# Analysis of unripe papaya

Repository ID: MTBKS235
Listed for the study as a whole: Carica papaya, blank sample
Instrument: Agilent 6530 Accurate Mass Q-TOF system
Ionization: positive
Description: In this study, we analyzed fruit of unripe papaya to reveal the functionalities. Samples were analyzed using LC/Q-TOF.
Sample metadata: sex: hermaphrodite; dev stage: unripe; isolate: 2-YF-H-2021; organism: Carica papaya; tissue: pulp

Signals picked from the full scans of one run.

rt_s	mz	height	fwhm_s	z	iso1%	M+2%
1907	458.318	2.5e3	8	-	-	-
1907	522.245	2.6e3	4	1	44	-
1908	228.194	2.3e3	19	1	20	-
1910	466.282	1.7e3	8	-	-	-
1910	425.286	2.4e3	7	-	-	-
1910	461.328	1.9e3	7	-	-	-
1910	298.269	1.5e3	7	1	33	-
1910	280.260	1.5e3	2	-	-	-
1911	172.097	1.9e3	24	-	-	-
1911	270.168	1.4e3	21	-	-	-
1911	481.252	3.0e3	7	-	-	-
1911	344.277	2.2e3	5	-	-	-
1911	149.023	1.8e3	8	-	-	-
1912	436.304	1.6e3	6	2	81	-
1912	436.309	2.0e3	6	2	63	-
1912	396.327	1.5e3	7	-	-	-
1912	474.337	1.4e3	6	1	36	-
1914	59.056	1.6e3	15	-	-	-
1914	344.155	2.0e3	9	-	-	-
1916	130.050	1.5e3	10	-	-	-
1916	575.498	1.3e3	18	-	-	-
1916	207.169	1.9e3	8	-	-	-
1917	290.229	1.5e3	4	-	-	-
1918	185.118	1.7e3	5	-	-	-
1920	353.210	2.3e3	5	-	-	-
1920	149.030	1.3e3	2	-	-	-
1920	172.099	1.5e3	1	-	-	-
1921	810.551	2.4e3	10	-	-	-
1922	540.422	2.1e3	4	-	-	-
1922	411.090	1.3e3	6	-	-	-
1922	420.150	3.6e3	6	1	43	-
1922	391.107	3.1e3	6	1	35	-
1922	207.030	1.7e3	5	-	-	-
1922	374.097	1.6e3	5	-	-	-
1922	172.096	1.8e3	4	-	-	-
1922	112.085	1.5e3	3	-	-	-
1923	298.081	3.7e3	6	-	-	-
1923	344.155	4.3e3	6	-	-	-
1923	149.040	2.8e3	4	-	-	-
1923	355.068	2.7e3	6	-	-	-
